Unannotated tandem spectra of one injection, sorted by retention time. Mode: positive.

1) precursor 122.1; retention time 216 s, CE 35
mz = 104.9 121.9
RA = 999 248

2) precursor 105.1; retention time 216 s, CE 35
mz = 86.9 103.0 104.9
RA = 13 7 999

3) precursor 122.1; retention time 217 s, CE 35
mz = 104.8 121.9
RA = 999 242

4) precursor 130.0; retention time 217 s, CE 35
mz = 83.8 101.9 111.9 121.4 129.8
RA = 286 9 10 13 999

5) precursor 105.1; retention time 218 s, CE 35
mz = 55.0 63.9 71.0 72.9 76.9 86.8 102.9 104.8
RA = 1 1 1 1 1 15 7 999

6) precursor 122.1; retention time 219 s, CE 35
mz = 104.8 121.9
RA = 999 235

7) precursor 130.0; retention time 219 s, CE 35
mz = 83.8 111.9 129.9
RA = 311 10 999

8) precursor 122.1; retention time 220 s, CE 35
mz = 104.9 121.9
RA = 999 232

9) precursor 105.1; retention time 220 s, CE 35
mz = 85.0 86.9 95.9 104.8
RA = 1 15 1 999

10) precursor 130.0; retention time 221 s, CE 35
mz = 83.8 111.9 129.9
RA = 285 10 999

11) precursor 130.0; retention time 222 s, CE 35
mz = 83.9 109.9 111.9 129.8
RA = 303 11 12 999

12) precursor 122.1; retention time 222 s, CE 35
mz = 104.8 121.9
RA = 999 259

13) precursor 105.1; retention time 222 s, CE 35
mz = 62.9 68.9 75.9 86.8 87.8 90.9 103.0 104.8
RA = 1 1 1 14 10 2 7 999

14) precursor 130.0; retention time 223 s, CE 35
mz = 83.8 111.9 129.9
RA = 309 13 999

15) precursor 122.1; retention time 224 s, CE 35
mz = 104.9 121.9
RA = 999 301

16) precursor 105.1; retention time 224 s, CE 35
mz = 86.8 88.0 104.9
RA = 19 9 999

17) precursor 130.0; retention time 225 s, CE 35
mz = 83.8 101.9 111.9 129.8
RA = 299 10 14 999

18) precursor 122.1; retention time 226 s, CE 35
mz = 104.8 121.8
RA = 999 421

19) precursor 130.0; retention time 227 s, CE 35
mz = 83.8 111.9 129.9
RA = 307 12 999

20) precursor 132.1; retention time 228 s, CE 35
mz = 85.9 131.8
RA = 999 159

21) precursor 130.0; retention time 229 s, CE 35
mz = 83.8 112.0 129.9
RA = 305 12 999

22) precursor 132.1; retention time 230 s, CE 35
mz = 85.9 131.9
RA = 999 152

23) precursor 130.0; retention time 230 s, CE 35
mz = 83.8 101.9 109.9 111.9 121.4 129.8
RA = 294 11 11 12 17 999

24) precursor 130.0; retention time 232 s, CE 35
mz = 83.8 129.9
RA = 311 999

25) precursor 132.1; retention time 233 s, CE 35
mz = 85.8 131.9
RA = 999 120

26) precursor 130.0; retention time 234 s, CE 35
mz = 83.8 101.9 112.0 129.8
RA = 305 11 12 999

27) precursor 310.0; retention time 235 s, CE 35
mz = 113.8 201.8 203.9 209.0 244.0 245.1 246.0 246.9 267.9 281.9 292.0 292.9 309.9
RA = 57 56 80 30 189 42 320 63 459 920 116 30 999

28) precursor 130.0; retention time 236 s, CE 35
mz = 83.8 102.0 111.9 129.9
RA = 296 10 11 999

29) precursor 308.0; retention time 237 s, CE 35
mz = 161.9 178.9 201.9 208.0 233.0 243.9 244.9 265.9 280.0 290.0 291.0 307.9
RA = 42 183 148 50 33 540 62 356 886 101 46 999

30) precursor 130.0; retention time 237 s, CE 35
mz = 83.8 101.9 112.0 129.8
RA = 289 11 10 999

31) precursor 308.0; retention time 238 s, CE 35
mz = 161.9 178.9 201.8 208.1 209.1 233.0 243.9 245.1 265.9 279.9 280.9 290.0 291.0 307.9
RA = 32 223 129 38 35 37 480 98 367 830 26 128 38 999

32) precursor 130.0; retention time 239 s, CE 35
mz = 83.8 101.8 111.9 129.8
RA = 324 12 12 999

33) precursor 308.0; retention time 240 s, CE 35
mz = 162.0 174.9 179.0 201.9 208.0 208.9 233.1 243.9 244.9 265.8 273.0 279.9 290.0 290.9 299.2 307.9
RA = 54 36 260 161 31 38 31 586 69 450 32 963 92 61 32 999

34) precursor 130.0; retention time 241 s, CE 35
mz = 83.8 101.8 111.9 129.8
RA = 324 10 12 999

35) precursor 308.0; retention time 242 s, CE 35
mz = 162.0 178.9 201.9 207.9 208.9 243.9 245.1 265.8 279.9 290.0 291.0 307.9
RA = 34 228 119 47 49 550 74 359 904 133 48 999

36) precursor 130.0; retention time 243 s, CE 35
mz = 83.8 101.9 111.9 129.8
RA = 295 11 10 999

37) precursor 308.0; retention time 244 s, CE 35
mz = 162.0 174.9 178.9 201.9 208.0 208.9 243.9 244.9 262.3 265.9 279.9 290.1 291.0 307.9
RA = 29 29 179 132 37 38 445 97 43 343 833 123 33 999

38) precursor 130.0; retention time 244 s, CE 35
mz = 83.8 101.8 112.0 129.8
RA = 295 12 12 999

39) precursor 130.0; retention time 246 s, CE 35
mz = 83.8 111.9 129.9
RA = 298 11 999

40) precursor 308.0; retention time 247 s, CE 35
mz = 162.0 178.9 201.9 208.1 208.9 243.9 245.0 265.8 279.8 289.9 307.9
RA = 34 250 155 31 37 551 74 434 999 161 975

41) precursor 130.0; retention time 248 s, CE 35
mz = 83.8 101.9 112.0 129.8
RA = 298 11 12 999

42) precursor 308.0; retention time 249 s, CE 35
mz = 162.0 178.8 201.8 208.0 209.0 233.0 244.0 245.0 263.2 265.8 279.9 290.0 291.1 307.9
RA = 29 187 131 41 52 42 512 76 32 390 937 119 36 999

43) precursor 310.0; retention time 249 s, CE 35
mz = 113.8 130.9 202.0 203.8 208.0 243.8 245.9 267.9 281.9 291.8 292.8 309.9
RA = 61 46 41 91 32 166 351 349 999 102 39 868

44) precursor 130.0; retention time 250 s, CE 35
mz = 83.8 102.0 111.9 129.9
RA = 291 12 10 999

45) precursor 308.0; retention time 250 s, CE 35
mz = 178.9 202.0 208.0 209.1 244.0 245.0 265.8 279.9 289.3 290.1 308.0
RA = 253 123 51 42 506 107 350 999 30 127 935

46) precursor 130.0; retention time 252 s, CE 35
mz = 83.8 101.8 111.9 129.8
RA = 303 11 14 999

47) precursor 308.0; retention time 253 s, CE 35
mz = 174.7 179.0 201.9 208.0 208.9 243.9 244.9 265.9 279.9 290.1 308.0
RA = 27 200 129 49 43 465 86 381 846 92 999

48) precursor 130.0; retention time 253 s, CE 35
mz = 83.8 102.0 111.8 129.9
RA = 298 12 13 999

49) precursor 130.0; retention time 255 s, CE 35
mz = 83.8 101.9 111.9 129.8
RA = 308 10 12 999

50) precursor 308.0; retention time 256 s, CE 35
mz = 161.9 174.9 178.9 201.9 208.1 208.9 233.0 243.9 245.0 265.9 267.0 271.7 279.9 290.0 290.8 299.2 307.9
RA = 27 34 168 138 51 43 26 551 89 435 27 30 841 106 32 26 999

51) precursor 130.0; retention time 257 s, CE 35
mz = 83.8 101.9 111.9 129.8
RA = 300 12 12 999

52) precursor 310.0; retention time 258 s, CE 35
mz = 113.9 146.9 148.0 202.0 203.9 244.0 245.9 246.8 267.8 281.9 292.0 293.0 309.9
RA = 43 47 30 42 64 169 313 61 350 999 90 40 951

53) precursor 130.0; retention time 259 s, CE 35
mz = 83.8 112.0 129.8
RA = 296 15 999

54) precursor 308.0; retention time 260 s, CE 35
mz = 162.0 178.9 201.8 207.9 208.9 244.0 245.0 265.9 279.9 280.9 290.0 290.9 307.9
RA = 29 160 128 41 32 518 95 327 813 27 111 36 999

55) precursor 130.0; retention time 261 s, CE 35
mz = 83.8 101.9 111.8 129.9
RA = 293 10 11 999

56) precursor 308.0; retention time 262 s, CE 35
mz = 178.9 201.9 208.0 208.9 243.9 245.0 265.8 279.9 290.0 291.0 307.9
RA = 188 148 41 44 519 59 410 942 88 33 999

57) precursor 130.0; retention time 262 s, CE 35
mz = 83.8 101.9 111.9 129.8
RA = 291 10 14 999

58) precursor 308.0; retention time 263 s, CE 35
mz = 178.9 201.9 208.0 209.0 243.9 245.0 265.4 266.0 279.9 281.0 290.1 291.1 307.9
RA = 219 128 39 64 495 92 48 332 997 31 100 33 999

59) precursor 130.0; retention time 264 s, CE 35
mz = 83.9 101.9 111.8 129.9
RA = 253 10 9 999

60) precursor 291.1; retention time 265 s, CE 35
mz = 128.8
RA = 999

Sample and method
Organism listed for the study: Solanum lycopersicum
Acquired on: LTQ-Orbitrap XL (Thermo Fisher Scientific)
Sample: dev stage: stage 4 fruit; tissue: fruit; isolate: KTP001; organism: Solanum lycopersicum
Project: Comparison of tomato fruit metabolites among fruit maturation
Repository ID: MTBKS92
